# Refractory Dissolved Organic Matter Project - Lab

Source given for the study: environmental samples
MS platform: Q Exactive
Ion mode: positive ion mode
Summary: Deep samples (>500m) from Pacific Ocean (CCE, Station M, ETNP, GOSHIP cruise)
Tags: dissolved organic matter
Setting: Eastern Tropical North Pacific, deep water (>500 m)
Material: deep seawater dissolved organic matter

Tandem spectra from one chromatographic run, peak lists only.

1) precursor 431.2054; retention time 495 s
low abundance, up to 5% at m/z 413.1907 385.2016 279.1366 371.1478 293.1529 321.1475 325.1434 343.1568 297.1486 311.1282 371.2222 343.1846 335.1643 381.1691 367.1888 413.2411 353.1386 367.1526 283.1326.
less abundant, 5 to 20% at m/z 371.1857 399.1796 353.1751 339.1586 325.1806 357.1703 311.1641 353.2112.
abundant, over 20% at m/z 431.2094.

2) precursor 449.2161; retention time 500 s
less abundant, 5 to 20% at m/z 357.1303 413.1975 325.1797 293.1520 283.1319 343.1535 297.1113 173.0948 315.1215 385.1653 389.1571.
abundant, over 20% at m/z 417.1903 371.1855 357.1694 339.1579 389.1973 311.1631 315.1587 329.1743 297.1475 399.1780 375.1781 431.2035 311.1269 329.1438 343.1897 353.1741 255.1367.

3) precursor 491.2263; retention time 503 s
abundant, over 20% at m/z 459.2016 353.1748 381.1710 399.1820 339.1598 473.2064 367.1540 447.2364 413.1956 367.1896 116.0519 163.0747 165.0903 325.1428 431.2073 339.1216 349.1424 321.1474 297.1484 217.1210 385.1630 307.1305 371.1858 135.0794 149.0589 231.1361 205.1217 353.1366.

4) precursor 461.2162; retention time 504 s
low abundance, up to 5% at m/z 341.1738 383.1838 401.1979 323.1631 443.2016 351.1573 369.1687 355.1901 337.1417 401.1527 337.1791 417.2286 327.1576 365.1729 295.1681 203.1065 369.1312 281.1526 309.1473 341.1364 387.1786 323.1270 245.1154 313.1429 355.1530 373.1639.
less abundant, 5 to 20% at m/z 429.1920.
abundant, over 20% at m/z 461.2209.

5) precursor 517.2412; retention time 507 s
low abundance, up to 5% at m/z 485.2202 499.2278 473.2130 457.2225 473.2523 365.1750 467.2061 455.2392 439.2081 205.1202 217.1205 337.1429 425.1947 151.0737 397.1645 229.1203 485.1704 309.1469 203.1052 471.2367 109.0638 121.0999 255.1362 173.0950 325.1403 411.2162 231.0997.
abundant, over 20% at m/z 517.2371.

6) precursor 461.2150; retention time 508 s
low abundance, up to 5% at m/z 341.1745 369.1696 383.1836 351.1582 323.1635 309.1480 387.1804 443.1988 355.1903 365.1733 369.2071 295.1696 417.2303 337.1788 295.1325 267.1361 313.1431 231.1368 411.2167 411.1790 365.2122 379.1534 383.2223 309.1117 269.1516.
less abundant, 5 to 20% at m/z 429.1901 401.1951.
abundant, over 20% at m/z 461.2214.

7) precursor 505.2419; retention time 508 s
low abundance, up to 5% at m/z 445.2236 431.2119 245.1174 487.2377 339.1599 395.1878 339.1960 123.0803 307.1703 357.1725 427.2121 181.0857 133.1007 163.0744 325.1443 367.1905 269.1163 219.1009 381.1694 107.0854 355.1546 413.1602 371.1859 161.0960 193.0853.
less abundant, 5 to 20% at m/z 473.1837 461.2094.
abundant, over 20% at m/z 505.2446.

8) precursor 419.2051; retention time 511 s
low abundance, up to 5% at m/z 313.1446 285.1487 309.1493 267.1381 299.1649 259.1318 313.1814 401.1957 327.1237 281.1518 359.1500 323.1650 369.1704 355.1549 299.1286 341.2120 295.1339 271.1716 355.1919 295.1707 285.1134.
less abundant, 5 to 20% at m/z 319.1535 341.1762 359.1882 387.1815 327.1604 345.1718.
abundant, over 20% at m/z 419.2083.

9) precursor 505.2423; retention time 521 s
low abundance, up to 5% at m/z 469.1835 487.2348 233.1167 177.0905 191.1055 187.1112 395.1848 367.1903 339.1594 413.1974 229.1212 469.2282 109.0644 427.2128 461.2541 445.2240 203.1054 269.1532 353.1760 367.1547 205.1216 283.1324 213.1261 335.1662 217.1231 325.1791.
less abundant, 5 to 20% at m/z 473.2207.
abundant, over 20% at m/z 505.2381.

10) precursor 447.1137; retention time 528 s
low abundance, up to 5% at m/z 387.1806 415.1675 355.1924 415.2171 403.2056 373.2042 323.1660 369.2084 337.1456 429.2300 337.1821 355.1551 369.1708 267.1383 341.1757 432.0941 387.2196 243.1385 411.1815 397.2037 309.1866 327.1623 323.1283 285.1488 255.1397 373.1657 229.1233.
abundant, over 20% at m/z 447.1138.

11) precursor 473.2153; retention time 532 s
low abundance, up to 5% at m/z 429.2227 455.2470 339.1592 441.1864 413.1876 381.2078 367.2274 395.1855 413.2330 423.2173 353.1747 395.2230 363.1955 335.1643 441.2301 243.1374 293.1551 133.1007 399.2181 279.1385 121.1008 339.1959 191.1064 321.1475 255.1385 309.1494 377.1739.
abundant, over 20% at m/z 473.2120.

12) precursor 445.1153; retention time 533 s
low abundance, up to 5% at m/z 353.1754 385.2022 367.1909 339.1958 371.1860 413.1974 430.0888 311.1640 325.1814 339.1581 385.2394.
abundant, over 20% at m/z 445.1154.

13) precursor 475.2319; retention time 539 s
low abundance, up to 5% at m/z 416.0371 345.9766 397.1999 431.2443 351.1578 365.1727 415.2133 295.1690 215.1060 337.1798 365.2122 341.1738 281.1537 383.2219 457.2250 369.2071 387.1786 439.2100 217.1216 383.1843 301.1805 283.1327 187.1107 309.1825 165.0903 167.0690.
less abundant, 5 to 20% at m/z 443.2035.
abundant, over 20% at m/z 475.2372.

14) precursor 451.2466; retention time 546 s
abundant, over 20% at m/z 415.1657 391.1859 141.0542 413.1939 341.1759 415.2137 281.1541 215.1429 391.2240 327.1601 165.0904 163.0743 433.1993 191.1059 433.2367 121.1008 123.0805 175.1115 225.1267 295.1324 223.1473 135.0796 201.1268 157.1008 119.0849 295.1689 283.1327 245.1169.

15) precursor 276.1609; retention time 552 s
low abundance, up to 5% at m/z 261.1266.
abundant, over 20% at m/z 276.1588.

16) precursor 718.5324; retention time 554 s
low abundance, up to 5% at m/z 91.9449 442.8618 314.2940 125.8768 397.1335 609.5014 542.0240 398.6976 502.3036 52.0314 661.1597 637.0397 656.3636 129.0536 662.2053 77.0944.
abundant, over 20% at m/z 718.5305 475.3486.

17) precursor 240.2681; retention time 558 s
low abundance, up to 5% at m/z 58.0654.
abundant, over 20% at m/z 240.2678.

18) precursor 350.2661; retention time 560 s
less abundant, 5 to 20% at m/z 335.9989 161.9008 152.0309 258.2680 57.9456 222.8430 178.9230 322.1890 62.0107 305.7209 268.9332 264.0400 290.2764 269.0461 56.0347 130.1528.
abundant, over 20% at m/z 350.2619.

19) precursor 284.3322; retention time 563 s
low abundance, up to 5% at m/z 252.1666.
abundant, over 20% at m/z 284.3304.

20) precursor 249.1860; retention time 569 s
low abundance, up to 5% at m/z 137.0593.
abundant, over 20% at m/z 249.1842 193.1219.

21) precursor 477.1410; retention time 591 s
low abundance, up to 5% at m/z 334.2470 183.1164 171.9113 251.1413 81.9886 263.9742 276.2756 82.8957 95.0845.
less abundant, 5 to 20% at m/z 349.2361 441.2248 53.0249 53.0271 199.0721 53.0289 187.1470 325.1429 299.9027 175.1118 277.1761 431.2580 211.1128 119.0858 367.2334 454.4811 195.8351.
abundant, over 20% at m/z 477.1407 255.0826.

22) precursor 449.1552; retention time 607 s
low abundance, up to 5% at m/z 432.0018 367.1070 133.0643 385.1173 408.1326 375.1963 235.0737 406.1169 431.2628 389.2109 401.1096.
less abundant, 5 to 20% at m/z 383.0967.
abundant, over 20% at m/z 421.1331 426.1386 403.1222 444.1494.

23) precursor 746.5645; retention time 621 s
low abundance, up to 5% at m/z 82.9518 490.3746.
abundant, over 20% at m/z 746.5629 489.3650.

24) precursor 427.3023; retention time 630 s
low abundance, up to 5% at m/z 315.1197 301.1399 167.1039 189.0155 315.1550.
abundant, over 20% at m/z 427.3010.

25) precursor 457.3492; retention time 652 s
low abundance, up to 5% at m/z 50.9282.
abundant, over 20% at m/z 457.3484.

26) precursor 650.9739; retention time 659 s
less abundant, 5 to 20% at m/z 163.1108 543.0530 343.0279 349.1935 487.1208 571.0484 170.9628 210.9579 334.1730 431.0679 428.1166 357.0698 370.0953 434.0717 352.9385.
abundant, over 20% at m/z 512.9862 514.9839 415.0869 489.1235 430.1087 541.0542 569.0473 345.0306 433.0588 372.0899 413.0870 198.9935 385.0591.

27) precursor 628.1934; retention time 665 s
abundant, over 20% at m/z 242.9230 228.9486 576.2936 186.9700 308.9222 294.1088 121.0852 185.0333 218.8377 206.7602.

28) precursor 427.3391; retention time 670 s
low abundance, up to 5% at m/z 399.1982 367.2642 256.0860 310.3104 174.0607 84.9066 87.0702.
less abundant, 5 to 20% at m/z 315.1566 129.0539.
abundant, over 20% at m/z 427.3333.

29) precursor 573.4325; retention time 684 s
low abundance, up to 5% at m/z 91.9126 361.6862 257.2166 177.0910 304.9011 486.1396 122.9430 233.2505 218.1439 442.4009 138.1005 327.1695 174.1356.
abundant, over 20% at m/z 573.4362.

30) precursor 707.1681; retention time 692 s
less abundant, 5 to 20% at m/z 371.1656 665.6552 535.8024 451.7443 598.9596 697.5275 552.7152 272.1259 94.0185 114.0197 57.0273 56.0411 58.0592 77.9773.
abundant, over 20% at m/z 707.1664 543.4504.
